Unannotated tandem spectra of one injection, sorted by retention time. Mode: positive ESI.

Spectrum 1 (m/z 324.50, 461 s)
M/Z	int
314.125	100
289.113	75
231.055	34
217.098	23
288.146	22
321.142	21
315.129	20
305.139	19
301.132	18
303.138	18
290.118	16
317.114	16
303.068	15
133.083	15

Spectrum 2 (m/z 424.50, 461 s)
M/Z	int
415.255	100
133.086	41
416.259	33
89.059	23
177.113	22
384.080	11
417.257	9
221.137	7
103.038	7
371.228	6
327.203	5
409.188	5
419.756	5
134.088	5

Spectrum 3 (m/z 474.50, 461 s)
M/Z	int
453.212	100
455.240	32
467.192	32
454.218	29
460.241	27
443.217	17
465.199	15
451.218	13
456.251	10
472.279	10
468.196	9
461.244	8
397.209	8
469.193	7

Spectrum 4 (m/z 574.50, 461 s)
M/Z	int
396.041	100
560.323	96
555.053	88
571.269	54
324.057	43
565.285	41
167.027	29
551.224	27
543.304	27
562.317	26
561.327	26
550.333	23
558.249	22
555.310	22

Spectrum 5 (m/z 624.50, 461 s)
M/Z	int
610.186	100
355.071	81
610.357	77
611.191	77
612.190	47
603.789	46
622.364	39
609.347	30
605.343	29
613.203	28
615.263	27
608.339	26
612.321	26
586.358	26

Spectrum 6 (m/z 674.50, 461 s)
M/Z	int
666.369	100
652.354	76
657.288	69
649.373	48
663.363	42
653.392	38
429.091	36
667.394	35
659.284	35
668.366	29
655.282	24
671.332	23
289.934	22
642.400	21

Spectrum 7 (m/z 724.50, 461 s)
M/Z	int
707.413	100
708.417	52
685.424	51
701.286	41
709.429	38
710.400	34
715.385	27
686.435	26
703.318	26
704.334	24
289.929	23
697.426	23
715.644	17
715.886	17

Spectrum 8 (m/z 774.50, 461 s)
M/Z	int
767.430	100
765.400	88
761.327	68
751.417	67
753.397	66
757.448	62
768.435	60
763.433	54
753.463	50
289.929	45
766.410	42
770.436	37
769.426	37
752.439	35

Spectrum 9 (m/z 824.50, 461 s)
M/Z	int
818.479	100
808.496	62
809.502	48
289.929	45
819.482	44
813.422	40
820.473	36
809.439	32
816.474	31
815.904	28
821.343	27
814.359	27
821.482	26
804.467	26

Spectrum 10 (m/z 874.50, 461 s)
M/Z	int
860.484	100
861.497	46
865.454	41
854.511	37
862.493	35
855.499	32
864.476	32
838.515	29
839.521	22
289.928	19
856.469	17
868.478	16
852.521	16
842.945	15

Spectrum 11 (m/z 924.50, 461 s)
M/Z	int
902.448	100
906.495	96
908.499	76
906.419	70
915.518	68
901.440	67
903.454	62
909.497	62
922.443	58
905.523	56
905.678	51
909.327	49
906.235	49
917.800	48

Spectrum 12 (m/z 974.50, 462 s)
M/Z	int
954.186	100
953.857	87
953.535	59
954.514	52
967.534	50
971.550	49
967.863	49
961.189	37
967.187	36
972.561	35
961.515	33
966.494	28
961.858	26
968.202	26

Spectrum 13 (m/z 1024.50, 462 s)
M/Z	int
1003.540	100
1006.534	83
1005.543	81
289.930	50
1001.580	50
1019.556	40
1007.533	40
1004.549	37
1002.551	33
1009.507	29
1016.593	28
967.195	27
1006.959	26
1005.602	24

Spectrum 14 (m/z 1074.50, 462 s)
M/Z	int
869.328	100
740.284	81
870.325	53
741.280	48
1060.662	41
909.320	38
926.362	33
289.936	31
1058.625	30
1061.531	29
852.320	27
1050.821	23
1052.164	23
1055.571	23

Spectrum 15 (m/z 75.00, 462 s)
M/Z	int
59.051	100
61.038	22
69.044	13
60.052	9
53.003	8
53.039	5
58.066	5
56.052	4
70.066	4
65.041	4
60.080	3
62.043	3
66.042	3
58.997	3

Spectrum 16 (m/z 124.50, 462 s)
M/Z	int
118.086	100
58.066	68
79.056	21
59.051	21
77.039	21
59.073	20
106.067	18
73.064	17
65.040	17
105.034	11
72.081	9
70.065	8
119.088	8
116.070	8

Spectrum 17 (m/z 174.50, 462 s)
M/Z	int
162.115	100
149.027	67
105.035	59
135.047	57
73.065	44
133.068	36
160.090	32
119.039	32
77.039	31
59.049	30
163.042	28
130.079	26
115.056	26
135.099	25

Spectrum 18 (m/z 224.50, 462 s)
M/Z	int
134.060	100
149.023	39
205.159	30
188.071	27
220.180	20
135.062	14
216.157	14
159.066	14
160.076	13
100.076	12
162.054	11
147.058	11
91.053	10
165.057	10

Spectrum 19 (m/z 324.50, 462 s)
M/Z	int
314.132	100
231.059	30
315.137	26
288.153	20
245.109	14
289.124	8
232.060	6
203.064	5
294.124	5
289.157	5
217.096	5
316.138	4
303.137	4
317.120	3

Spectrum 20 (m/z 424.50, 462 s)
M/Z	int
415.255	100
133.086	43
416.258	33
89.060	26
177.113	24
384.081	12
417.258	11
409.184	10
221.138	8
371.229	8
103.039	7
131.071	5
411.224	5
406.058	4

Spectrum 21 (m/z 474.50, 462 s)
M/Z	int
453.211	100
467.192	31
455.241	30
454.216	25
460.243	22
465.196	14
443.215	12
451.214	11
461.249	7
468.195	7
456.254	7
472.279	7
469.189	6
341.017	6

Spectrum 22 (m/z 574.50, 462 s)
M/Z	int
396.039	100
560.326	97
555.050	93
571.267	63
324.057	53
561.325	41
565.285	38
167.027	36
572.312	34
558.240	33
557.237	32
543.298	31
557.049	27
551.214	25

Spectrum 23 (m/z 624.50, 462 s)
M/Z	int
603.796	100
604.295	72
614.788	36
605.314	36
604.797	35
574.301	34
445.252	31
615.284	30
610.189	28
622.768	26
610.358	23
611.189	20
622.352	17
355.071	16

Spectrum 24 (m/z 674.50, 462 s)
M/Z	int
666.375	100
657.278	61
652.359	48
649.367	47
656.348	38
667.418	33
668.376	33
671.337	30
650.358	30
653.358	27
654.341	27
663.350	23
664.317	23
289.931	21

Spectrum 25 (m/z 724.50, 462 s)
M/Z	int
707.405	100
708.415	40
709.400	33
721.385	29
703.321	28
701.300	27
711.441	23
715.303	21
717.286	21
704.356	20
685.423	19
289.929	19
715.892	17
719.317	17

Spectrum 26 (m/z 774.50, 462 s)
M/Z	int
753.397	100
765.410	97
767.409	73
768.439	54
754.424	52
751.418	46
769.420	44
289.927	37
766.391	35
759.231	34
758.417	32
764.395	28
770.466	24
755.408	23

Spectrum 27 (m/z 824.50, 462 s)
M/Z	int
818.482	100
808.506	72
796.492	59
809.492	53
810.471	49
811.463	48
820.476	40
806.975	38
289.933	37
819.500	35
806.447	35
805.342	34
804.469	34
817.376	27

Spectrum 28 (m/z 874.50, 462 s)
M/Z	int
860.487	100
854.501	66
838.509	57
861.508	49
864.471	46
865.482	34
862.493	27
868.465	27
852.518	24
851.449	24
874.494	23
869.339	18
839.519	18
289.934	17

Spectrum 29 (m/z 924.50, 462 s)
M/Z	int
918.499	100
905.484	94
908.511	92
906.495	89
910.475	76
909.464	73
289.930	70
910.290	63
912.478	58
917.517	58
909.016	55
919.558	52
903.450	52
901.715	52

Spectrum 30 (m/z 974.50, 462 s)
M/Z	int
953.843	100
954.190	87
953.518	62
971.557	61
954.519	55
967.521	50
967.189	38
966.510	38
967.855	38
972.555	37
961.508	36
974.510	31
961.177	30
954.842	29

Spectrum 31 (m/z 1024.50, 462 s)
M/Z	int
1020.507	100
1021.530	86
1006.545	57
1005.540	56
1022.512	43
1003.520	36
1004.500	32
1001.512	27
1019.552	27
1007.553	27
1004.562	27
289.926	25
1007.839	22
953.499	22

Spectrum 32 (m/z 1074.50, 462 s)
M/Z	int
869.336	100
926.361	98
740.296	92
1072.602	71
741.287	56
1057.560	55
870.339	50
1050.846	47
927.346	46
1053.325	41
1051.525	41
1056.649	41
1071.510	39
1063.551	37

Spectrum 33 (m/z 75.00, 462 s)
M/Z	int
59.052	100
61.040	19
69.045	18
53.002	9
58.065	8
53.038	7
73.066	7
60.046	7
72.080	6
70.049	6
61.028	6
60.082	5
55.056	5
58.998	4

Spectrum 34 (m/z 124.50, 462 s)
M/Z	int
118.086	100
58.066	67
59.073	19
59.051	16
106.066	13
79.055	13
77.039	13
121.029	11
65.040	10
119.088	10
70.066	9
116.052	9
121.095	7
73.066	7

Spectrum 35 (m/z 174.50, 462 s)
M/Z	int
162.111	100
149.024	86
135.044	84
105.034	63
158.098	53
115.054	52
147.055	50
138.068	45
170.097	44
157.104	43
77.038	42
133.066	41
162.062	38
129.068	38

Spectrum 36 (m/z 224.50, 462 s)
M/Z	int
134.059	100
205.158	39
149.022	35
188.071	34
159.064	17
91.053	17
100.075	16
216.158	15
219.175	15
160.078	14
165.055	14
59.059	13
220.177	13
135.058	13

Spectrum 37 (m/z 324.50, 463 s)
M/Z	int
314.131	100
315.135	54
288.152	18
231.056	16
245.109	11
232.060	6
289.156	5
294.125	4
204.070	4
316.135	3
203.063	3
205.077	3
268.147	3
246.111	2

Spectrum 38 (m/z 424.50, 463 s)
M/Z	int
415.253	100
133.085	39
416.257	30
89.059	25
177.111	20
384.077	13
221.136	8
103.038	7
332.139	6
371.228	6
417.253	6
327.199	5
409.182	5
265.160	5

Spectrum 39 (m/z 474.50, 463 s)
M/Z	int
453.210	100
455.240	29
467.188	28
460.240	22
454.214	21
443.211	14
465.194	11
451.218	10
456.245	8
461.248	8
472.276	8
468.190	6
341.017	6
103.038	6

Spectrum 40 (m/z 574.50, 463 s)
M/Z	int
396.044	100
555.056	84
560.327	74
571.273	44
324.059	42
561.324	34
354.125	34
551.212	30
543.302	27
556.047	26
397.044	26
557.254	24
167.029	22
398.041	20

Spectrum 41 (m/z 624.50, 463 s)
M/Z	int
603.793	100
604.294	72
574.297	47
614.785	44
615.285	41
604.796	39
445.253	38
622.773	27
605.301	20
575.302	19
431.159	19
544.242	17
403.162	17
615.789	17

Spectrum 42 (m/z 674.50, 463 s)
M/Z	int
354.123	100
370.096	53
666.377	32
657.272	32
332.140	32
667.406	24
652.366	21
355.127	19
671.337	19
649.370	17
668.400	12
429.087	11
671.268	10
659.286	10

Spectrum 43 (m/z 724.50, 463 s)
M/Z	int
370.096	100
707.404	67
701.294	29
708.410	29
715.390	19
615.283	19
685.412	18
603.794	18
721.377	17
709.423	17
371.098	17
614.784	16
686.433	16
622.776	15

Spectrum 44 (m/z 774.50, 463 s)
M/Z	int
753.400	100
765.412	94
767.425	90
751.401	66
758.428	65
753.452	64
289.929	59
768.443	57
768.863	56
757.435	48
759.261	47
763.459	44
769.353	41
759.215	40

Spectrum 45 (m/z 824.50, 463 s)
M/Z	int
808.493	100
818.463	82
809.503	77
810.500	46
796.497	44
821.510	35
804.465	32
819.469	32
816.451	31
289.929	28
794.489	27
813.459	26
814.451	24
803.425	23

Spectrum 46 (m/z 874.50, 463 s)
M/Z	int
860.489	100
838.505	82
854.516	70
861.491	54
865.467	48
864.482	39
855.509	31
862.505	29
866.471	26
852.524	24
839.499	18
868.860	18
851.492	18
869.346	16

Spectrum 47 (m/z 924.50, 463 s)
M/Z	int
908.472	100
920.507	73
289.928	72
905.532	63
911.433	50
901.850	49
906.258	48
909.312	48
906.481	47
909.449	46
914.463	43
900.493	43
907.538	33
916.476	33

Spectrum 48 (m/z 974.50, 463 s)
M/Z	int
953.848	100
971.559	75
953.518	73
954.185	70
972.564	60
954.518	51
967.526	51
967.864	43
961.510	34
966.507	31
968.189	30
968.519	28
332.140	28
965.574	25

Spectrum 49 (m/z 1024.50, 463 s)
M/Z	int
1020.514	100
1021.521	48
1022.518	18
1005.546	15
1003.567	9
1006.555	9
1001.542	7
1007.521	4
1019.544	4
1004.541	3
954.191	3
1016.575	3
289.931	2
954.550	2

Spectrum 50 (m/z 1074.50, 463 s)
M/Z	int
869.333	100
740.290	79
870.310	59
1058.492	40
1051.835	40
1072.944	34
741.287	33
1072.455	32
1061.647	32
1070.569	31
1059.725	31
1059.461	29
1060.658	29
852.307	27

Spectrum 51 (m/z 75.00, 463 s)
M/Z	int
59.050	100
61.040	24
60.049	15
69.047	13
70.065	11
56.051	9
60.083	8
53.002	8
65.038	8
52.018	6
57.039	5
73.067	4
72.081	3
58.030	3

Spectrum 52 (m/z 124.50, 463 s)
M/Z	int
118.087	100
58.065	71
59.071	19
73.064	15
106.065	15
77.038	13
65.038	12
70.065	12
59.049	12
79.053	10
119.086	8
121.029	8
117.058	8
91.053	7

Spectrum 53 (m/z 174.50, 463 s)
M/Z	int
162.112	100
149.022	70
133.064	59
135.044	58
147.054	53
138.065	34
158.069	31
139.076	31
77.040	31
110.070	27
115.052	27
120.080	27
162.055	26
156.105	26

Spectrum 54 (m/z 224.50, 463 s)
M/Z	int
134.059	100
149.022	39
205.161	36
188.070	33
159.063	23
147.053	17
220.182	17
133.097	17
91.054	16
160.076	16
165.056	14
100.073	14
135.066	14
206.157	12

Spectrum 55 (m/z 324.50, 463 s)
M/Z	int
314.130	100
315.135	47
288.152	25
245.110	17
231.057	14
232.059	7
289.156	6
294.125	6
316.137	5
204.069	5
205.076	5
246.113	4
268.146	4
203.063	4

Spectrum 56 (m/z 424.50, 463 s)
M/Z	int
415.257	100
133.087	41
416.259	27
89.061	23
177.114	20
409.187	9
417.264	9
384.080	7
332.145	7
103.039	6
221.139	6
227.051	5
131.073	5
406.066	4

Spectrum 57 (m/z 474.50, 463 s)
M/Z	int
453.212	100
467.192	32
454.217	25
455.237	24
460.242	19
443.212	10
451.214	9
465.195	9
468.193	9
456.230	8
469.196	7
472.276	7
341.020	6
397.209	5

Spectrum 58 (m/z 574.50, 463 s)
M/Z	int
396.043	100
555.052	82
354.121	56
324.058	55
571.269	52
560.328	45
557.266	43
332.141	38
551.207	34
167.026	31
565.275	30
556.055	27
561.313	26
277.036	22

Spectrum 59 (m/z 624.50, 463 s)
M/Z	int
603.794	100
604.295	83
574.297	64
614.785	64
445.253	56
604.798	54
615.284	47
622.775	32
431.159	26
544.244	25
403.164	23
615.789	21
605.300	21
575.301	20

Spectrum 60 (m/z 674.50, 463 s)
M/Z	int
354.121	100
370.095	62
355.125	23
332.138	16
666.379	12
667.395	11
657.263	9
649.357	8
645.324	6
652.350	6
668.399	5
652.734	5
659.283	5
664.342	4

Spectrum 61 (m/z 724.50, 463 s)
M/Z	int
370.099	100
371.100	25
707.417	24
701.284	13
372.098	13
614.788	9
708.421	8
702.273	7
603.794	6
717.321	6
709.430	5
715.390	5
622.772	5
645.333	5

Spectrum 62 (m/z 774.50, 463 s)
M/Z	int
768.854	100
769.358	82
769.854	32
753.436	25
765.420	19
758.414	16
645.330	16
770.356	14
761.320	12
754.399	11
450.057	11
751.430	11
769.445	10
771.262	10

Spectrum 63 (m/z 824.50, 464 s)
M/Z	int
808.487	100
818.481	77
809.496	66
790.468	50
816.474	50
796.498	49
810.470	42
289.930	34
821.454	33
822.879	28
799.388	28
807.380	28
603.785	27
819.489	25

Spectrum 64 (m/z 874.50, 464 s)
M/Z	int
860.483	100
854.504	80
861.493	62
855.510	54
864.452	53
865.473	40
840.524	38
838.489	34
274.089	32
862.490	26
289.929	25
839.544	25
866.487	23
851.474	23

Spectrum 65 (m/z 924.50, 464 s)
M/Z	int
908.485	100
906.512	85
905.472	67
904.430	55
919.557	43
289.922	43
900.744	38
909.480	37
915.248	36
911.392	36
917.499	35
903.469	31
921.476	28
905.214	28

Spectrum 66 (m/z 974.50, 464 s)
M/Z	int
953.852	100
954.186	79
953.523	76
971.547	70
972.567	56
967.529	52
961.519	50
954.521	43
967.198	42
332.143	41
954.849	32
968.194	28
967.852	26
960.846	24

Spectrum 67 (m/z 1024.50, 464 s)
M/Z	int
1020.513	100
1021.517	57
1022.518	20
1005.555	8
1003.538	7
1004.523	4
1006.569	3
1019.550	3
1017.578	2

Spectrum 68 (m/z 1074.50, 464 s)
M/Z	int
1058.465	100
1059.638	46
1067.483	42
1056.591	42
1072.613	40
869.324	37
1059.466	35
1064.199	33
1070.620	32
1071.366	31
870.344	31
926.365	28
1057.455	28
740.277	27

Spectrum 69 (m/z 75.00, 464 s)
M/Z	int
59.050	100
69.044	37
61.035	24
60.046	17
53.000	17
57.058	14
70.062	9
53.037	7
60.080	5
73.065	5
56.050	4
52.025	3
72.078	3
51.024	2

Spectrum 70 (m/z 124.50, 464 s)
M/Z	int
118.086	100
58.065	58
59.073	25
106.065	18
59.050	17
77.039	16
73.065	15
65.039	12
79.053	12
93.059	11
70.065	11
105.034	9
121.031	9
91.056	8

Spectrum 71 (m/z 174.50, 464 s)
M/Z	int
162.112	100
135.044	76
149.023	73
163.069	67
134.057	58
128.050	48
162.055	47
136.059	46
105.031	45
170.095	43
139.073	41
91.055	40
117.063	40
148.057	39

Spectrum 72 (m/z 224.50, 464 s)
M/Z	int
134.060	100
149.024	37
205.156	37
188.070	21
165.055	19
159.064	16
160.075	16
135.061	15
222.118	15
141.000	13
91.052	12
147.056	11
93.069	10
129.068	10

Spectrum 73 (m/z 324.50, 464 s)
M/Z	int
314.130	100
315.134	55
288.151	30
245.109	21
232.062	20
231.057	17
289.154	8
294.126	8
204.070	8
316.138	6
246.111	6
205.077	6
203.063	6
268.146	5

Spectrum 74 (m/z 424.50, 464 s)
M/Z	int
415.257	100
133.087	35
416.260	30
89.060	24
177.114	20
384.083	12
332.143	10
409.189	9
221.138	8
417.261	7
103.039	6
371.227	6
327.203	6
227.049	5

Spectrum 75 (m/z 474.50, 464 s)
M/Z	int
453.212	100
467.192	34
455.235	26
454.218	25
460.241	21
451.219	12
465.193	11
443.213	10
468.197	9
469.192	7
461.246	6
445.120	6
397.209	6
472.271	6

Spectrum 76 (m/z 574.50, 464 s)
M/Z	int
396.042	100
555.053	57
324.059	43
560.330	40
571.268	39
167.027	34
354.123	32
332.140	27
557.257	24
397.044	22
556.056	21
551.209	20
543.303	18
561.321	17

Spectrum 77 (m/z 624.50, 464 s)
M/Z	int
603.791	100
604.292	83
574.295	65
604.797	58
614.784	57
445.252	54
615.281	49
622.771	36
431.157	27
403.162	25
575.300	24
544.240	23
605.299	23
284.088	22

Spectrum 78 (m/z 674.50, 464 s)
M/Z	int
354.123	100
370.096	75
332.141	41
355.126	33
645.332	21
333.144	11
574.292	10
445.252	8
666.369	7
646.333	7
652.737	5
356.127	4
663.375	4
667.398	4

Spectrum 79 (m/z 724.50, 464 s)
M/Z	int
370.097	100
371.100	28
707.408	14
372.097	12
685.424	12
603.794	8
708.410	7
604.293	7
686.420	5
701.293	5
701.220	5
711.393	5
703.292	5
614.778	5

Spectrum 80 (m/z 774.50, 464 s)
M/Z	int
768.852	100
769.355	85
769.854	49
645.332	18
758.414	16
770.354	16
574.293	13
445.249	12
759.409	8
753.422	8
760.360	7
646.333	6
767.420	5
770.854	5

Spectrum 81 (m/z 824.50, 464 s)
M/Z	int
818.470	100
806.802	83
808.494	81
809.490	74
289.928	67
808.438	65
816.467	54
804.455	54
796.488	50
821.323	46
810.478	45
819.511	44
807.334	41
817.470	40

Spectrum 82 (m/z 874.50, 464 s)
M/Z	int
860.482	100
861.493	30
864.470	29
855.507	28
865.465	27
854.508	24
852.522	22
838.510	21
862.480	18
850.507	18
839.497	18
874.509	17
872.464	13
866.463	12

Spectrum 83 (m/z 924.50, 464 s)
M/Z	int
905.494	100
906.544	54
909.485	52
906.462	45
908.493	45
289.928	40
919.527	39
907.475	34
903.519	28
920.516	23
915.500	23
919.041	23
917.363	23
918.494	21

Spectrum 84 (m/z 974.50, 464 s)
M/Z	int
332.143	100
953.854	82
971.562	74
954.181	61
967.519	59
954.517	50
953.521	47
972.565	43
967.191	30
968.527	23
949.540	22
961.189	21
962.537	21
961.517	20

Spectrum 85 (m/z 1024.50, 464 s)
M/Z	int
1020.510	100
1021.514	51
1022.511	19
1003.535	4
1005.535	4
1006.545	2

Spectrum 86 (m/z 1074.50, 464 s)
M/Z	int
1058.460	100
1059.457	62
869.337	30
740.283	25
926.345	23
1061.624	23
1060.459	22
1072.586	20
1064.464	20
1060.658	17
1056.268	17
1071.493	17
1070.616	16
870.335	14

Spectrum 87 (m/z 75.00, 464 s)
M/Z	int
59.049	100
69.044	29
61.038	17
72.080	13
73.066	10
60.053	9
53.001	9
70.064	6
58.066	6
53.038	5
58.038	5
60.079	4
57.033	3
72.045	3

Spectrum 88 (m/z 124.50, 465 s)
M/Z	int
118.084	100
58.064	57
106.064	24
59.048	21
77.037	16
59.070	16
121.027	15
65.038	12
70.064	12
107.076	10
79.053	9
73.063	9
114.090	8
72.080	8

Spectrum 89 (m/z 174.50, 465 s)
M/Z	int
162.113	100
149.023	90
135.046	88
163.054	72
170.094	59
147.056	44
161.104	41
105.034	40
158.072	39
136.055	35
163.117	34
155.074	32
93.070	32
148.055	32

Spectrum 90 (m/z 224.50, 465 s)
M/Z	int
134.061	100
205.159	45
149.025	45
188.070	29
147.057	28
159.065	23
135.066	19
91.055	19
93.068	19
165.055	18
222.114	18
177.127	17
161.091	17
162.058	15

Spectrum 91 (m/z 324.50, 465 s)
M/Z	int
314.128	100
315.133	67
288.150	30
232.060	19
245.107	19
231.056	15
289.152	10
294.123	8
205.076	6
316.135	6
246.112	5
203.062	5
268.144	5
204.069	4

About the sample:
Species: Homo sapiens
Acquired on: TripleTOF 5600+
Clinical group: NASH with hepatocellular carcinoma
Material: serum
Method: SWATH positive mode
Dataset: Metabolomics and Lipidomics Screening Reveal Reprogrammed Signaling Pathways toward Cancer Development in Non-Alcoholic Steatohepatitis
